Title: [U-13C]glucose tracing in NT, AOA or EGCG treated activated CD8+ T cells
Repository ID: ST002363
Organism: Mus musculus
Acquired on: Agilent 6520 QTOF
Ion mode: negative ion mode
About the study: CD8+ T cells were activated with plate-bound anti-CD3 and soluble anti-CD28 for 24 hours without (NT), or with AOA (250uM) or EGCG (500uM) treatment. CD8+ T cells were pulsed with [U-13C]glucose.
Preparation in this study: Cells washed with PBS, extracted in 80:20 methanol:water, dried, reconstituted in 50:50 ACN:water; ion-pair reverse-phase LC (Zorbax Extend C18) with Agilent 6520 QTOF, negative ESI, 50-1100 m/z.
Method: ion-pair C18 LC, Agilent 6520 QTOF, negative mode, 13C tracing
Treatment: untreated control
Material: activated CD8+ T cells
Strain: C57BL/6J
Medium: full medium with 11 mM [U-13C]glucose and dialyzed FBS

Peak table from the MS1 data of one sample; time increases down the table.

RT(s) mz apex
206 411.007 1.8e3
206 491.013 1.7e3
206 557.025 1.2e3
206 401.012 2.2e3
206 253.000 2.1e3
206 421.006 1.9e3
206 255.005 1.9e3
206 439.008 1.7e3
206 453.009 1.7e3
206 551.012 1.5e3
207 437.017 2.0e3
207 407.006 2.0e3
207 483.012 1.6e3
207 505.020 1.4e3
207 551.022 1.3e3
207 162.068 1.3e3
207 134.051 1.3e3
207 541.019 1.2e3
207 116.002 1.2e3
207 259.002 4.0e3
207 281.008 2.1e3
207 487.013 1.9e3
207 441.012 1.8e3
207 505.014 1.7e3
207 549.019 1.2e3
207 559.024 1.2e3
207 117.003 4.1e3
207 381.006 2.6e3
207 192.998 2.3e3
207 433.013 2.0e3
207 139.003 1.6e3
207 175.006 1.4e3
207 435.010 1.9e3
207 311.007 1.8e3
207 447.133 1.5e3
207 197.807 1.3e3
207 535.011 1.2e3
208 345.009 2.1e3
208 409.008 1.9e3
208 238.998 1.8e3
208 151.002 1.3e3
208 303.004 2.0e3
208 461.015 1.5e3
208 323.010 3.0e3
208 287.005 2.8e3
208 463.016 2.2e3
208 339.009 2.2e3
208 223.005 2.2e3
208 191.012 1.8e3
208 92.995 1.4e3
208 135.971 2.4e3
208 415.014 2.2e3
208 247.054 1.6e3
208 243.000 1.4e3
208 211.000 1.3e3
208 517.014 1.3e3
208 175.009 1.3e3
208 553.021 1.2e3
208 162.991 4.4e3
208 355.011 2.9e3
208 319.004 2.8e3
208 149.031 2.5e3
208 263.004 2.0e3
208 347.008 1.9e3
208 467.011 1.9e3
208 421.013 1.8e3
208 459.016 1.8e3
208 165.006 1.4e3
209 118.992 4.4e3
209 235.001 2.6e3
209 337.008 2.5e3
209 275.002 2.0e3
209 403.011 1.8e3
209 255.009 1.7e3
209 533.012 1.5e3
209 511.018 1.5e3
209 275.089 1.3e3
209 335.004 2.4e3
209 391.007 2.2e3
209 363.012 2.2e3
209 429.013 1.8e3
209 493.014 1.8e3
209 365.011 1.8e3
209 142.993 1.3e3
209 279.060 3.0e3
209 213.002 2.0e3
209 393.007 2.0e3
209 353.009 1.9e3
209 445.017 1.7e3
209 293.003 1.5e3
209 521.019 1.4e3
209 103.029 1.2e3
209 327.007 2.1e3
209 315.009 2.1e3
209 495.019 1.8e3
209 491.017 1.6e3
209 407.013 1.6e3
209 509.021 1.6e3
209 529.021 1.4e3
210 359.005 2.7e3
